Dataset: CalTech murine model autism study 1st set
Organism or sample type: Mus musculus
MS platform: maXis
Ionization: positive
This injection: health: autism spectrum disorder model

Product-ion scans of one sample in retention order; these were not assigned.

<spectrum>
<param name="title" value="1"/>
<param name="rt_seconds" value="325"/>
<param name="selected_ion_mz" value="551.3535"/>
<mz>104.1063 184.0716 207.9965 341.3049 461.2535 462.2663 489.2861 548.2929 549.2891 551.3544</mz>
<h>12 26 6 6 7 8 14 16 7 100</h>
</spectrum>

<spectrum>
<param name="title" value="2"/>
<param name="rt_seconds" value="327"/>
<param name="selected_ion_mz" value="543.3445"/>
<mz>86.0968 104.1076 146.9806 184.0729 341.3044 477.2287 478.2307 487.2251 487.2781 543.3480</mz>
<h>11 58 13 38 18 18 11 11 100 87</h>
</spectrum>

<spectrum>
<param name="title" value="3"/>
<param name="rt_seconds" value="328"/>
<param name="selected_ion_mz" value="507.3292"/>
<mz>243.1142 303.2874 324.1121 367.3212 461.2635 462.2743 463.9536 504.3079 505.3180 507.3278</mz>
<h>6 4 4 5 17 4 6 12 17 100</h>
</spectrum>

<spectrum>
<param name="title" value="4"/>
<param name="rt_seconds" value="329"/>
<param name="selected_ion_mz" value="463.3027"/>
<mz>154.9465 282.1632 293.1824 321.3197 340.7291 378.1967 382.0587 400.7669 461.3152 463.3038</mz>
<h>11 5 4 5 5 5 5 5 8 100</h>
</spectrum>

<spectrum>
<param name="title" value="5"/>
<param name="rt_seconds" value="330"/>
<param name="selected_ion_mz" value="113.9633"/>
<mz>79.0203 86.0736 91.0024 108.0107 108.9643 113.9630</mz>
<h>14 8 17 7 11 100</h>
</spectrum>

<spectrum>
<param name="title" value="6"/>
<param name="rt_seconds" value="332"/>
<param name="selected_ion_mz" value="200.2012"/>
<mz>96.9601 131.0275 132.9866 165.9870 167.0599 170.9576 174.0139 176.9734 178.0665 200.2032</mz>
<h>8 10 11 11 17 12 12 9 12 100</h>
</spectrum>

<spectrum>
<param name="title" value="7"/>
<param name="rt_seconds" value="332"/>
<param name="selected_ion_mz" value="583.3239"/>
<mz>95.0866 155.0100 228.9786 341.3012 421.2646 423.9854 467.1323 507.3802 565.3076 583.3152</mz>
<h>23 60 21 100 40 16 15 16 29 70</h>
</spectrum>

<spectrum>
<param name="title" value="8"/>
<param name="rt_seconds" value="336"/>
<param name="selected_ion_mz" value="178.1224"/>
<mz>97.9922 98.9895 101.0041 119.0172 119.0466 125.0090 150.9545 159.9680 178.1240</mz>
<h>8 7 74 8 14 8 7 5 100</h>
</spectrum>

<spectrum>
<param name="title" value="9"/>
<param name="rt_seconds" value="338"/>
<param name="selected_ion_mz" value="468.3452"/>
<mz>113.1251 142.0261 294.3170 295.3206 307.3401 312.3231 339.2688 392.2936 466.3315 468.3441</mz>
<h>4 4 59 5 4 8 4 9 100 33</h>
</spectrum>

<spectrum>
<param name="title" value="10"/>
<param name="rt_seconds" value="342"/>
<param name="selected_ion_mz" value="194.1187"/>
<mz>109.1008 121.0253 135.0433 136.0919 170.9474 171.9885 182.9703 194.1173</mz>
<h>18 9 29 16 8 14 16 100</h>
</spectrum>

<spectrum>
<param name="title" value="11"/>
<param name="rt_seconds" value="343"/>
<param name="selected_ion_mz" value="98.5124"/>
<mz>86.0067 87.0039</mz>
<h>100 78</h>
</spectrum>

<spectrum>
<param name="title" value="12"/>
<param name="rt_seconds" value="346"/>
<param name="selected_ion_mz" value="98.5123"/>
<mz>77.9969 86.0070 87.0036 88.0226 96.0141</mz>
<h>9 40 45 21 100</h>
</spectrum>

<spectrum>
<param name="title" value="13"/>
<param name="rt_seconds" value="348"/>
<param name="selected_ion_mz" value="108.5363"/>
<mz>78.0004 87.0073 89.0080 95.0097 97.0030 99.9492</mz>
<h>67 41 48 100 46 41</h>
</spectrum>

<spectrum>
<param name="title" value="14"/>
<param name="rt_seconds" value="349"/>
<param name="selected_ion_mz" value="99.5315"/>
<mz>79.0191 86.0024 87.0037 88.0180 90.9419 94.9987 96.0107 97.0086 97.0294</mz>
<h>14 21 47 20 29 21 100 35 73</h>
</spectrum>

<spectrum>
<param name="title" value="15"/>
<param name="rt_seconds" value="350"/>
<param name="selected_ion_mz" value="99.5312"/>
<mz>87.0042 90.9482 95.0090 96.0104 97.0096 97.0279</mz>
<h>100 11 12 60 10 11</h>
</spectrum>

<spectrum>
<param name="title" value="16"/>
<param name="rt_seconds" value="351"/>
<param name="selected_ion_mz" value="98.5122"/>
<mz>90.9469 96.0084</mz>
<h>15 100</h>
</spectrum>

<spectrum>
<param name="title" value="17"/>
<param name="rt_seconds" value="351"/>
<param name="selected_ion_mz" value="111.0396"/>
<mz>77.9942 87.0050 88.0028 88.0211 96.0093 97.0334 97.9915 99.0132 100.0115 107.0165</mz>
<h>9 100 13 12 51 12 7 30 9 10</h>
</spectrum>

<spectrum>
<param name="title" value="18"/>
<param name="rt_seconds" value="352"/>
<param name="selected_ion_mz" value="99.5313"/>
<mz>87.0062 87.0728 87.1078 88.0075 90.9481 96.0082</mz>
<h>100 14 14 18 20 72</h>
</spectrum>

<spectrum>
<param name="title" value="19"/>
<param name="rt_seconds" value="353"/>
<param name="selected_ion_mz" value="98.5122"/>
<mz>79.0172 87.0034 88.1195 95.0135 96.0100</mz>
<h>16 100 23 19 55</h>
</spectrum>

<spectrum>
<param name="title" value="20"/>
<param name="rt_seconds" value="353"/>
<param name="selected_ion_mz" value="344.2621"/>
<mz>95.0885 163.0785 234.0239 264.2791 265.2007 282.2622 286.2748 298.2592 327.2533 344.2637</mz>
<h>10 16 10 10 11 11 10 11 10 100</h>
</spectrum>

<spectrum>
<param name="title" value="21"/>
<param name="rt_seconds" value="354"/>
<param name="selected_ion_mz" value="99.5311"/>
<mz>75.8764 79.0158 87.0017 88.0243 95.0097 95.9984 97.0114 97.0277</mz>
<h>35 32 58 47 77 86 35 100</h>
</spectrum>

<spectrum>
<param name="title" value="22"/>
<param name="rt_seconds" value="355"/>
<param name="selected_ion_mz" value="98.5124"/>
<mz>82.9969 87.0041 90.9460 95.0095 96.0092</mz>
<h>13 78 9 15 100</h>
</spectrum>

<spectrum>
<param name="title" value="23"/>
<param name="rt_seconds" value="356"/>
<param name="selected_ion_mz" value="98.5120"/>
<mz>79.0190 86.0062 87.0048 95.0337 96.0097</mz>
<h>30 39 100 34 64</h>
</spectrum>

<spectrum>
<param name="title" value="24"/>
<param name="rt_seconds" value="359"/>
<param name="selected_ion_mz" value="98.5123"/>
<mz>77.9996 87.0038 95.0109 96.0079 97.0095</mz>
<h>13 100 13 38 18</h>
</spectrum>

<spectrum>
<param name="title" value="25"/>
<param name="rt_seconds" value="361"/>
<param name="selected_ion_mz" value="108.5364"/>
<mz>86.0053 86.0252 87.0048 96.0089 97.0165 98.0141 99.0690 99.1245 107.0073</mz>
<h>87 16 16 100 39 13 10 13 23</h>
</spectrum>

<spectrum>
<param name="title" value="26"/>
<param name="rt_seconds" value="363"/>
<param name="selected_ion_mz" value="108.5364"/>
<mz>87.0052 90.9049 95.0097 96.0096 104.0185 106.0145</mz>
<h>100 25 41 85 49 35</h>
</spectrum>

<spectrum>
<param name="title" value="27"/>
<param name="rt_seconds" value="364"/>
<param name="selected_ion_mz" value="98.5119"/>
<mz>78.0004 87.0043 96.0098 97.0106</mz>
<h>13 55 100 11</h>
</spectrum>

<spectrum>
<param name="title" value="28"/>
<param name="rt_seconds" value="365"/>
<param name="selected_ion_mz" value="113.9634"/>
<mz>90.9479 98.0218 100.9421 113.9631</mz>
<h>10 20 20 100</h>
</spectrum>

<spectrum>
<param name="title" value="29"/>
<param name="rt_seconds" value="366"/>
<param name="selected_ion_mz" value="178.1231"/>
<mz>101.0026 119.0459 147.0147 149.1661 154.9347 172.9915 178.1207</mz>
<h>47 9 14 7 7 5 100</h>
</spectrum>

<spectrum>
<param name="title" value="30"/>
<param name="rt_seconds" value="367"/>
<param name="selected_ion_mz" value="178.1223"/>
<mz>85.9985 101.0032 116.9865 119.0441 126.0306 157.0582 162.9722 178.1244</mz>
<h>8 14 3 19 9 8 8 100</h>
</spectrum>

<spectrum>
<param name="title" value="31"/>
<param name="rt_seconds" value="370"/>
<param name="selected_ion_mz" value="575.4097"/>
<mz>131.0349 154.9801 393.3314 404.8866 410.7707 420.7377 449.1141 451.4872 499.2389 575.4136</mz>
<h>5 5 7 5 6 6 6 6 6 100</h>
</spectrum>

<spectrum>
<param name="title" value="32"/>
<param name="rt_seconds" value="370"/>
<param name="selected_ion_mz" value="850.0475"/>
<mz>245.9490 424.9699 509.1419 563.9789 589.5382 593.3065 807.9301 808.0067 847.9347 850.0476</mz>
<h>17 19 15 19 17 24 18 100 18 70</h>
</spectrum>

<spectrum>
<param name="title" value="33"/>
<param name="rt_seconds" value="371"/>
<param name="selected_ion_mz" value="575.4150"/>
<mz>175.9985 184.0673 283.1721 301.9179 344.1408 373.2869 410.7643 496.7264 509.2601 575.4098</mz>
<h>5 6 6 6 7 6 7 7 5 100</h>
</spectrum>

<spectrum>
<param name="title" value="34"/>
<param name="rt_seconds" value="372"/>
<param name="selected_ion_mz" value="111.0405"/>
<mz>78.0002 87.0024 87.0323 88.0026 96.0085 97.0069 97.0293 98.0082 99.0141 107.0223</mz>
<h>48 100 20 24 63 55 23 17 16 23</h>
</spectrum>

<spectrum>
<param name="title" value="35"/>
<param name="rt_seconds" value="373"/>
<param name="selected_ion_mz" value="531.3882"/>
<mz>163.0059 168.1057 287.2124 319.1998 362.2625 425.1950 456.1229 472.2837 507.6857 531.3852</mz>
<h>8 9 7 8 9 9 9 10 8 100</h>
</spectrum>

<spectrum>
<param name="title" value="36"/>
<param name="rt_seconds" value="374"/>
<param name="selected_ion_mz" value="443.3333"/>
<mz>124.9998 200.9612 251.1394 273.1780 333.1024 371.2213 392.0144 403.7471 425.0026 443.3344</mz>
<h>6 6 7 7 6 6 7 18 8 100</h>
</spectrum>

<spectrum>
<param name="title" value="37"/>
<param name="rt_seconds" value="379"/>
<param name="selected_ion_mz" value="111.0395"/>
<mz>77.9982 79.0019 87.0048 88.0034 88.0226 96.0096 98.0440 99.0122 108.0187 109.0098</mz>
<h>14 16 100 24 61 31 14 46 13 11</h>
</spectrum>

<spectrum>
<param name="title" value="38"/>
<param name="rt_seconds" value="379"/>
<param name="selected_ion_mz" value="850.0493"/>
<mz>184.0710 185.0790 235.1071 249.1498 385.2674 675.9731 807.9259 807.9973 809.0061 850.0487</mz>
<h>42 24 20 21 27 25 27 100 61 54</h>
</spectrum>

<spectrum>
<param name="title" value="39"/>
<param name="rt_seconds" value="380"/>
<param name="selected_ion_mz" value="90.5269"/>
<mz>79.0195 82.9972 87.0065 88.0224</mz>
<h>26 15 41 100</h>
</spectrum>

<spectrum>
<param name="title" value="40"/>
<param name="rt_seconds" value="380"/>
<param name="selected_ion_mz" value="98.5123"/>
<mz>87.0050 88.0234 90.9436 96.0098 96.9922</mz>
<h>23 30 10 100 30</h>
</spectrum>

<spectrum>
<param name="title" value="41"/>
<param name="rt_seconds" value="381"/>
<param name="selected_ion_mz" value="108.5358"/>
<mz>77.9991 87.0041 90.9498 96.0099 104.0131</mz>
<h>20 100 19 20 13</h>
</spectrum>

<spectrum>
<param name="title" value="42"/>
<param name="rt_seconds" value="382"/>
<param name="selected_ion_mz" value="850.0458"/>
<mz>79.0213 85.0636 184.0715 354.0752 366.1389 411.1866 794.5954 807.9990 808.9973 850.0397</mz>
<h>13 11 13 10 15 13 11 100 26 13</h>
</spectrum>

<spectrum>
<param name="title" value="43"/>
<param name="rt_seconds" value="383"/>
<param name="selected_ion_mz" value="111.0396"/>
<mz>78.0006 87.0046 88.0248 96.0085 97.0108 98.0190 99.0144 100.0350 101.0292 106.0130</mz>
<h>26 62 15 100 17 17 70 22 15 19</h>
</spectrum>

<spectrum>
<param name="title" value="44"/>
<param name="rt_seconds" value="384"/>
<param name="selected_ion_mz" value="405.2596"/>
<mz>99.0862 161.1371 185.0891 186.9117 243.0214 339.2273 343.2123 363.2291 370.1606 405.2648</mz>
<h>12 19 14 12 12 14 14 15 13 100</h>
</spectrum>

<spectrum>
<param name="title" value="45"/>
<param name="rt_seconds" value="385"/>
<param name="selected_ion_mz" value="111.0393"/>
<mz>77.9986 87.0041 88.0234 96.0090 97.0133 97.0303 99.0122 100.0317 105.0165 109.0089</mz>
<h>27 88 19 100 21 17 33 22 35 25</h>
</spectrum>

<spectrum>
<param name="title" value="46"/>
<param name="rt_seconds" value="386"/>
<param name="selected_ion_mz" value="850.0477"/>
<mz>184.0744 290.1320 436.9066 535.9696 563.9857 664.0234 708.5917 808.0038 809.0540 850.0450</mz>
<h>14 11 15 11 16 12 11 100 14 32</h>
</spectrum>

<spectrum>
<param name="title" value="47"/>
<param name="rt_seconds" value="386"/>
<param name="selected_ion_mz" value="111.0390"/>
<mz>79.0211 86.9005 87.0051 92.0008 93.0009 96.0089 97.0052 98.0181 99.0130 105.0148</mz>
<h>16 12 100 12 14 39 10 18 68 15</h>
</spectrum>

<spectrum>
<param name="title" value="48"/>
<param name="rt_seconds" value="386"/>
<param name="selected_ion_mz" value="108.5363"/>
<mz>86.0078 87.0048 95.0089 96.0100 98.0138</mz>
<h>29 32 100 86 36</h>
</spectrum>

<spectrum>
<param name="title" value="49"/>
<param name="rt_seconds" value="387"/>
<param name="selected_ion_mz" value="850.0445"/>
<mz>80.9455 184.0720 320.9215 589.5165 611.0000 675.9839 807.9989 809.0099 846.8341 850.0482</mz>
<h>11 26 15 24 13 22 100 23 12 77</h>
</spectrum>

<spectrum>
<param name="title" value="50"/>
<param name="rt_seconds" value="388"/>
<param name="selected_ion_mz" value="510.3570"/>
<mz>184.0739 209.2348 338.3462 369.3417 370.3432 450.3066 450.7843 492.3427 493.3578 510.3516</mz>
<h>16 16 16 46 14 20 14 21 20 100</h>
</spectrum>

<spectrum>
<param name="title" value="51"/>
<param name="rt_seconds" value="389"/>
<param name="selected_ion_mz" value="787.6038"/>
<mz>125.0006 184.0725 185.0738 603.5331 605.5505 606.5596 783.5770 784.5838 785.5795 787.6095</mz>
<h>5 100 7 13 23 9 5 11 4 16</h>
</spectrum>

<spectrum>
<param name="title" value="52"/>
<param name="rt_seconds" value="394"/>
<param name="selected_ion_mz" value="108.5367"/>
<mz>87.0057 95.0119 96.0103 97.9540 98.0144 105.0181</mz>
<h>100 54 40 32 33 51</h>
</spectrum>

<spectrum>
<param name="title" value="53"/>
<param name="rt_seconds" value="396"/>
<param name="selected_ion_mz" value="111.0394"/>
<mz>87.0052 87.9977 88.0251 88.9546 96.0108 97.0095 97.0289 99.0148 101.0272 109.0075</mz>
<h>84 15 40 14 100 38 15 77 14 14</h>
</spectrum>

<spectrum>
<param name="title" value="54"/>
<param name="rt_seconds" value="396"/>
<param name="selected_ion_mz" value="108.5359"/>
<mz>76.9993 85.0070 87.0030 95.0134 98.0148 106.0078</mz>
<h>38 47 100 67 53 45</h>
</spectrum>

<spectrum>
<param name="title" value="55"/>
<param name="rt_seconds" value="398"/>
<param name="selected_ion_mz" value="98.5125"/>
<mz>86.9908 90.9478 96.0099 97.0101</mz>
<h>42 40 100 49</h>
</spectrum>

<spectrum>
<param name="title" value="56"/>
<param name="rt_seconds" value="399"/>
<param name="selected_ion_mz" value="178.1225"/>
<mz>101.0024 101.0969 119.0463 160.9391 178.1241</mz>
<h>30 9 10 8 100</h>
</spectrum>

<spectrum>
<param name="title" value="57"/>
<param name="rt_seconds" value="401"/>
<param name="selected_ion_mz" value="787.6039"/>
<mz>125.0005 184.0730 185.0791 603.5380 604.5386 605.5471 606.5560 783.5739 785.5966 787.6111</mz>
<h>3 100 7 6 3 18 8 4 2 12</h>
</spectrum>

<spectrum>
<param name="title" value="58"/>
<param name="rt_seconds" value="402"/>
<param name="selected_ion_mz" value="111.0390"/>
<mz>77.9983 87.0048 87.9969 96.0087 97.0045 97.0337 99.0125 105.0180 106.0177 107.0125</mz>
<h>22 100 8 38 11 12 62 10 28 13</h>
</spectrum>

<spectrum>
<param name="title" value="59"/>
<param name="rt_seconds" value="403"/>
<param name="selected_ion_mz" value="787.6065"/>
<mz>135.1159 184.0733 185.0745 603.5296 604.5352 605.5509 606.5529 783.5796 784.5748 787.6068</mz>
<h>2 100 7 7 2 17 6 8 8 12</h>
</spectrum>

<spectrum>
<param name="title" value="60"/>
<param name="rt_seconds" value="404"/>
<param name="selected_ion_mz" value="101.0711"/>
<mz>78.8794 79.0183 88.0238 90.0358 97.0297 101.0726</mz>
<h>17 28 100 19 81 96</h>
</spectrum>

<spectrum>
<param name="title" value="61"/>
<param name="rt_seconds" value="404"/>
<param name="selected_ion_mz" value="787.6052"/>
<mz>124.9996 184.0730 185.0742 603.5353 605.5494 606.5447 783.5712 784.5715 787.6034</mz>
<h>2 100 9 6 17 8 4 8 15</h>
</spectrum>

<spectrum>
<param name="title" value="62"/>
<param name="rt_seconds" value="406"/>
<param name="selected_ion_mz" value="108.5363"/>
<mz>79.0205 84.9682 87.0028 95.0317 96.0032</mz>
<h>50 41 100 43 26</h>
</spectrum>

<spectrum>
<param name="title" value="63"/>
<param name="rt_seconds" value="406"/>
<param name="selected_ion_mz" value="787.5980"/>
<mz>125.0004 184.0732 185.0761 603.5359 604.5420 605.5508 606.5543 783.5726 784.5850 787.6041</mz>
<h>6 100 10 7 4 13 4 5 5 12</h>
</spectrum>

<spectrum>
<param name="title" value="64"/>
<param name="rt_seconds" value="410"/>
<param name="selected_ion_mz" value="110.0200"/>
<mz>77.9992 87.0048 95.9220 96.0090 97.0288 98.0157 99.0123 99.9474 105.0161 110.0204</mz>
<h>9 100 7 48 20 10 14 11 7 10</h>
</spectrum>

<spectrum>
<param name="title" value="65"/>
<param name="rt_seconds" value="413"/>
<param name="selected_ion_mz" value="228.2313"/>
<mz>85.0820 90.9764 177.0090 212.1335 228.2325</mz>
<h>3 2 3 3 100</h>
</spectrum>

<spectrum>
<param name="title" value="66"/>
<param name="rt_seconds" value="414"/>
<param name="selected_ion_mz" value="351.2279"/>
<mz>184.0735 198.9785 234.1840 239.2381 264.2690 265.1134 331.2227 331.3032 349.2490 351.2296</mz>
<h>8 6 8 7 9 7 8 13 7 100</h>
</spectrum>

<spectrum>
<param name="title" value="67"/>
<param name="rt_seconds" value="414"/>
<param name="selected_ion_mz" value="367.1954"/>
<mz>135.0435 193.0386 227.0540 236.0810 262.9550 270.9772 317.2264 323.0175 365.1384 367.1941</mz>
<h>8 11 8 8 13 10 13 9 62 100</h>
</spectrum>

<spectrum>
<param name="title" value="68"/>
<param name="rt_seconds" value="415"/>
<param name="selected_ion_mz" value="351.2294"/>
<mz>126.0190 140.0193 142.9707 162.0499 184.0766 193.1021 196.8744 224.0419 349.1801 351.2314</mz>
<h>7 8 12 9 12 12 8 8 7 100</h>
</spectrum>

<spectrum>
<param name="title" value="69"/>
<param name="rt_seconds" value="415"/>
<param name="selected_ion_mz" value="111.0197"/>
<mz>77.9999 87.0047 88.0241 92.0514 96.0059 96.1051 97.0098 105.0113 106.0166</mz>
<h>10 100 13 19 24 6 51 14 10</h>
</spectrum>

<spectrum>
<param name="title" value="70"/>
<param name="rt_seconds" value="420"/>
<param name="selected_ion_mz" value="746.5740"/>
<mz>83.0836 184.0739 577.5111 602.5110 604.5341 605.5510 606.5391 607.5668 744.5756 746.5696</mz>
<h>9 81 10 10 10 100 21 10 12 39</h>
</spectrum>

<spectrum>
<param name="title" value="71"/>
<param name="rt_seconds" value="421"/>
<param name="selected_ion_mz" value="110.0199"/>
<mz>77.9980 87.0040 96.0081 97.0078 97.0303 98.0161 99.0155 107.0255 108.0157</mz>
<h>27 100 89 17 24 16 56 15 15</h>
</spectrum>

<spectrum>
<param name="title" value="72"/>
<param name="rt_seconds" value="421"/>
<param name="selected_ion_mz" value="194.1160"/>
<mz>113.9404 131.0534 135.0418 172.0372 172.9703 181.1062 194.1175</mz>
<h>11 13 55 9 17 4 100</h>
</spectrum>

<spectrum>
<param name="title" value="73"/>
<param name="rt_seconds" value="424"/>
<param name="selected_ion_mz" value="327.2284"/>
<mz>83.0864 135.0838 163.1499 188.9220 203.1875 286.3041 286.8368 317.1959 320.0774 327.2310</mz>
<h>12 14 15 12 15 20 16 14 13 100</h>
</spectrum>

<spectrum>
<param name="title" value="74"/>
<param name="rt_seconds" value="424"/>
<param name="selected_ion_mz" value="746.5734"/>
<mz>184.0732 247.2456 577.5211 603.5303 605.5505 606.5619 607.5465 743.4807 744.5565 746.5688</mz>
<h>100 8 23 9 83 33 13 9 33 35</h>
</spectrum>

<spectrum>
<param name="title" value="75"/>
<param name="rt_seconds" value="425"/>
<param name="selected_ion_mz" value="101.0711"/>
<mz>79.0177 88.0227 97.0271 99.0539 101.0726</mz>
<h>12 41 23 6 100</h>
</spectrum>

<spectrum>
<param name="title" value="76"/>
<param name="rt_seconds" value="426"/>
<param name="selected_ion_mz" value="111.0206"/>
<mz>87.0037 88.0082 96.0092 97.0093 97.0277 99.0117 105.0131 107.0084 107.0256 108.9880</mz>
<h>40 21 50 100 46 86 18 26 18 17</h>
</spectrum>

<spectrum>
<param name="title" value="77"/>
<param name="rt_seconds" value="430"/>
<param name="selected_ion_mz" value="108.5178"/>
<mz>81.0328 87.0043 89.0028 96.0153 98.0129</mz>
<h>23 100 33 32 51</h>
</spectrum>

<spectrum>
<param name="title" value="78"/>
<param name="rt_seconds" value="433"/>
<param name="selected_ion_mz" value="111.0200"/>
<mz>77.9969 87.0044 87.0465 88.0036 88.9993 91.0172 96.0104 97.0278 98.0070 99.0145</mz>
<h>14 100 17 62 18 12 78 38 34 98</h>
</spectrum>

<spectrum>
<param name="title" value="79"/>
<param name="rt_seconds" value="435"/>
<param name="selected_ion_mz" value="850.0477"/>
<mz>184.0707 185.0737 314.2141 385.2830 404.2593 543.9789 563.9805 685.0352 807.9934 850.0409</mz>
<h>28 18 17 18 21 15 15 16 100 54</h>
</spectrum>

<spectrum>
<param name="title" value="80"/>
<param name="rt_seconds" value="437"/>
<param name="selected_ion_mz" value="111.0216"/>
<mz>77.9989 87.0041 88.0237 90.9452 96.0088 97.0089 97.0287 99.0139 104.9974 109.0196</mz>
<h>10 100 15 10 36 10 15 15 9 15</h>
</spectrum>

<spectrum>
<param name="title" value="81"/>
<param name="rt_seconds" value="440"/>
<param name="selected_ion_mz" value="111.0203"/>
<mz>87.0046 88.0029 88.0200 89.0117 96.0109 96.9458 97.0094 97.0281 99.0141 107.0117</mz>
<h>65 37 19 25 100 19 57 21 89 20</h>
</spectrum>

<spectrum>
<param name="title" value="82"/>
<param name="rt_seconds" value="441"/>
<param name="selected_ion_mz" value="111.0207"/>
<mz>78.0002 87.0062 88.0059 88.0273 96.0100 97.0098 100.0428 105.0178 106.0144 108.0147</mz>
<h>17 47 38 17 100 68 19 19 28 18</h>
</spectrum>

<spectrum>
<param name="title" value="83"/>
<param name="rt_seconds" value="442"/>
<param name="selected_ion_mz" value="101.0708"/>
<mz>88.0244 97.0299 101.0698</mz>
<h>19 5 100</h>
</spectrum>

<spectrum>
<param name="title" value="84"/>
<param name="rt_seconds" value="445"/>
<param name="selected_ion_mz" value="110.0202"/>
<mz>87.0044 95.0130 96.0084 98.0140 108.0215</mz>
<h>100 26 76 99 34</h>
</spectrum>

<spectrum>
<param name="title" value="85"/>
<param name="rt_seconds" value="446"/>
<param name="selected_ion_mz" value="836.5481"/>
<mz>184.0747 341.3063 575.4986 576.5065 577.5189 651.5355 652.5353 655.5544 834.5880 836.5447</mz>
<h>71 19 47 31 41 100 39 25 22 55</h>
</spectrum>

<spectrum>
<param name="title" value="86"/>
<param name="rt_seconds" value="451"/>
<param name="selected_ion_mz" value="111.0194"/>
<mz>87.0052 88.0062 88.0674 90.0083 96.0095 97.0098 97.0292 98.0075 99.0123 106.0149</mz>
<h>100 13 8 11 27 60 10 20 35 28</h>
</spectrum>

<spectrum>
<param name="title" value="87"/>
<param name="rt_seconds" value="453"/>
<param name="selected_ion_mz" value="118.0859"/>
<mz>117.9606 118.0859</mz>
<h>14 100</h>
</spectrum>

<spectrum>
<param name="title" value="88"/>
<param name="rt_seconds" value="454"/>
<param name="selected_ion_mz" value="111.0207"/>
<mz>78.0069 87.0043 88.0062 96.0093 97.0101 98.0089 99.0141</mz>
<h>34 87 39 49 100 24 20</h>
</spectrum>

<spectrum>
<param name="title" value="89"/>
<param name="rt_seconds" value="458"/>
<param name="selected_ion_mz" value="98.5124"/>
<mz>79.0154 87.0032 96.0096</mz>
<h>29 100 62</h>
</spectrum>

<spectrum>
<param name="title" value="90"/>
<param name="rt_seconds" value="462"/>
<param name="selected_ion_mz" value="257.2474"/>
<mz>89.0580 95.0835 103.0742 111.0810 117.0891 121.1008 167.0327 214.9375 239.2409 257.2486</mz>
<h>11 11 16 15 12 12 11 16 14 100</h>
</spectrum>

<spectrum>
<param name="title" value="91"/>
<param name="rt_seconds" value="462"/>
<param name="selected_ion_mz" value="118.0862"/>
<mz>76.9313 118.0854</mz>
<h>7 100</h>
</spectrum>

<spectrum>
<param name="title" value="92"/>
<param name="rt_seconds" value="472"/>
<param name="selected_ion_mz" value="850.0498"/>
<mz>171.0748 283.0317 331.2267 369.3216 587.5223 675.9727 808.0031 809.0129 810.0236 850.0503</mz>
<h>12 15 14 12 17 14 100 25 13 60</h>
</spectrum>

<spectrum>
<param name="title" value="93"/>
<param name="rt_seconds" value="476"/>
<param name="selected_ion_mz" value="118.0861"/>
<mz>76.0409 118.0863</mz>
<h>5 100</h>
</spectrum>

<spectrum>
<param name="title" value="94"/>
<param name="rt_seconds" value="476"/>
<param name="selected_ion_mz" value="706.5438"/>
<mz>124.9997 184.0733 185.0755 186.0760 562.5233 703.5722 704.5770</mz>
<h>4 100 6 2 2 13 6</h>
</spectrum>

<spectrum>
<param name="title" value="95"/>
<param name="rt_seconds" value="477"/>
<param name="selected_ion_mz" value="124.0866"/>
<mz>100.0306 124.0862</mz>
<h>10 100</h>
</spectrum>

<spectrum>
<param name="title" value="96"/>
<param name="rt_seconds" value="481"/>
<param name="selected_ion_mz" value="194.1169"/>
<mz>87.9220 135.0436 136.0162 137.0529 158.0943 170.9613 175.1473 194.1188</mz>
<h>7 16 4 7 5 12 5 100</h>
</spectrum>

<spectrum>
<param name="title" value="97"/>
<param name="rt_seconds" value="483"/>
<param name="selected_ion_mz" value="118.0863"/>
<mz>112.9517 118.0857</mz>
<h>7 100</h>
</spectrum>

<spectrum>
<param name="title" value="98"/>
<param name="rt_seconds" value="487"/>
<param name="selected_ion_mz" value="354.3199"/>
<mz>95.0180 103.0605 117.0756 281.9808 290.9405 312.1339 313.2863 331.3034 332.3037 354.3198</mz>
<h>16 16 16 17 15 15 18 71 35 100</h>
</spectrum>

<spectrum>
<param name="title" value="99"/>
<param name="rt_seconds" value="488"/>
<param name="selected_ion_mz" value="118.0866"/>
<mz>105.9164 118.0869</mz>
<h>5 100</h>
</spectrum>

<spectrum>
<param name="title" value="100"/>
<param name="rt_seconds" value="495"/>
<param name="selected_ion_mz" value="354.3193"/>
<mz>75.0266 77.0078 95.0080 115.0732 131.0869 282.1266 313.2867 331.3040 332.3056 354.3169</mz>
<h>15 21 17 14 16 14 18 75 27 100</h>
</spectrum>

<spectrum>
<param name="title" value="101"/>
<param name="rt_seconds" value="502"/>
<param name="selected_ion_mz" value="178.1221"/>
<mz>101.0041 178.1217</mz>
<h>26 100</h>
</spectrum>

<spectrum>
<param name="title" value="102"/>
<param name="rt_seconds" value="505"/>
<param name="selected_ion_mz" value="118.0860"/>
<mz>116.9686 118.0869 118.1102 118.3144</mz>
<h>6 100 7 8</h>
</spectrum>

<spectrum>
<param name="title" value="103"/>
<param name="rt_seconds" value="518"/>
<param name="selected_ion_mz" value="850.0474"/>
<mz>184.0739 285.2437 502.3236 589.5233 666.6321 721.4736 780.5580 808.0037 809.0229 850.0547</mz>
<h>78 20 23 21 21 24 33 100 21 33</h>
</spectrum>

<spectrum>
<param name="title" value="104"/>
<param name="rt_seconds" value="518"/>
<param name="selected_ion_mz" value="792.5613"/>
<mz>184.0731 185.0752 603.5354 604.5312 605.5515 606.5536 788.6144 789.6125 790.5629 792.5582</mz>
<h>100 14 15 9 78 33 19 22 26 15</h>
</spectrum>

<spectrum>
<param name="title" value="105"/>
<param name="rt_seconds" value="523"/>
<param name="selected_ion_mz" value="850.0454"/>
<mz>184.0731 308.1098 478.3399 489.8033 684.6437 780.5411 807.9969 808.9866 848.5345 850.0526</mz>
<h>54 21 22 19 21 20 100 26 29 44</h>
</spectrum>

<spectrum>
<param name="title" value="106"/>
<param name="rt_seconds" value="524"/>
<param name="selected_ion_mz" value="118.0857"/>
<mz>104.9401 118.0853</mz>
<h>5 100</h>
</spectrum>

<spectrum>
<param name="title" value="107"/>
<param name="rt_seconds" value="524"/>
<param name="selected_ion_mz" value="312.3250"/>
<mz>109.1022 138.0556 215.0777 220.0776 249.9995 270.2878 275.0916 290.1106 310.2992 312.3268</mz>
<h>11 8 7 9 7 8 6 9 9 100</h>
</spectrum>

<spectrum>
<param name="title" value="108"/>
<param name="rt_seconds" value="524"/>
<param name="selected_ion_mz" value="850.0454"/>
<mz>184.0753 295.2484 652.5422 684.6546 780.5566 790.9921 808.0108 809.0080 848.5282 850.0532</mz>
<h>62 17 17 25 23 19 100 23 28 56</h>
</spectrum>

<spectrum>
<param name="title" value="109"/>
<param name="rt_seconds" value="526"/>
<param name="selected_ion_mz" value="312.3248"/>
<mz>107.9621 127.0348 167.0365 198.0328 228.1644 231.0162 231.1210 310.2042 310.3128 312.3251</mz>
<h>7 7 10 8 8 11 9 9 8 100</h>
</spectrum>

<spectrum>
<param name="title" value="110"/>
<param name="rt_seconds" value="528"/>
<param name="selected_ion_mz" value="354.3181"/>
<mz>85.0981 131.0900 264.2663 311.1256 312.3258 331.2996 332.3099 336.3092 349.3025 354.3170</mz>
<h>11 18 13 11 13 92 20 12 14 100</h>
</spectrum>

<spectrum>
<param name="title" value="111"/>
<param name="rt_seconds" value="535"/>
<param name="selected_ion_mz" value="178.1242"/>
<mz>120.0452 137.0714 151.0934 153.9373 178.1215</mz>
<h>7 6 6 5 100</h>
</spectrum>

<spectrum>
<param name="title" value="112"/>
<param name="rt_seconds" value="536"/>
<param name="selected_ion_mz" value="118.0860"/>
<mz>94.9501 118.0857</mz>
<h>7 100</h>
</spectrum>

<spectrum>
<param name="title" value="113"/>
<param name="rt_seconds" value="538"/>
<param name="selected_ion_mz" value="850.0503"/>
<mz>184.0728 245.9344 478.3335 666.6396 675.9890 684.6389 807.9985 808.9987 848.5439 850.0465</mz>
<h>100 23 24 16 27 21 91 22 19 41</h>
</spectrum>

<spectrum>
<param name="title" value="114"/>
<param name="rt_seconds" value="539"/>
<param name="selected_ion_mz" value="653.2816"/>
<mz>147.1213 254.9833 329.0966 352.9961 409.0601 485.0966 541.1516 597.2233 599.2349 653.2802</mz>
<h>9 10 14 25 19 13 23 39 9 100</h>
</spectrum>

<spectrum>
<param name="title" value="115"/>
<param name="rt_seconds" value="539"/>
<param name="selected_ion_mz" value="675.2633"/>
<mz>124.9974 169.0697 184.0753 185.0768 204.0825 228.0123 281.1809 355.2426 407.1458 675.2632</mz>
<h>12 4 64 5 7 6 5 4 19 100</h>
</spectrum>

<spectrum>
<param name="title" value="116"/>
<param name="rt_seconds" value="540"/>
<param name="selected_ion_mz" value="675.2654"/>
<mz>127.0048 184.0733 185.0752 267.1263 331.0995 336.9764 407.1459 617.5339 673.4200 675.2646</mz>
<h>3 100 5 4 3 4 18 5 3 72</h>
</spectrum>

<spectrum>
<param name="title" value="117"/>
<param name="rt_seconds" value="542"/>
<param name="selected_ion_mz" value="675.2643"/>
<mz>125.0007 184.0733 185.0756 301.8792 353.2647 392.2884 407.1417 535.5337 580.0076 675.2636</mz>
<h>6 100 9 3 3 5 8 3 3 17</h>
</spectrum>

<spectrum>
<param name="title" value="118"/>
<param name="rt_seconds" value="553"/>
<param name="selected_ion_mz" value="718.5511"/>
<mz>184.0723 185.0837 268.2684 558.5214 576.5107 577.5185 578.5165 579.5263 716.5436 718.5601</mz>
<h>100 8 7 11 5 46 11 7 6 31</h>
</spectrum>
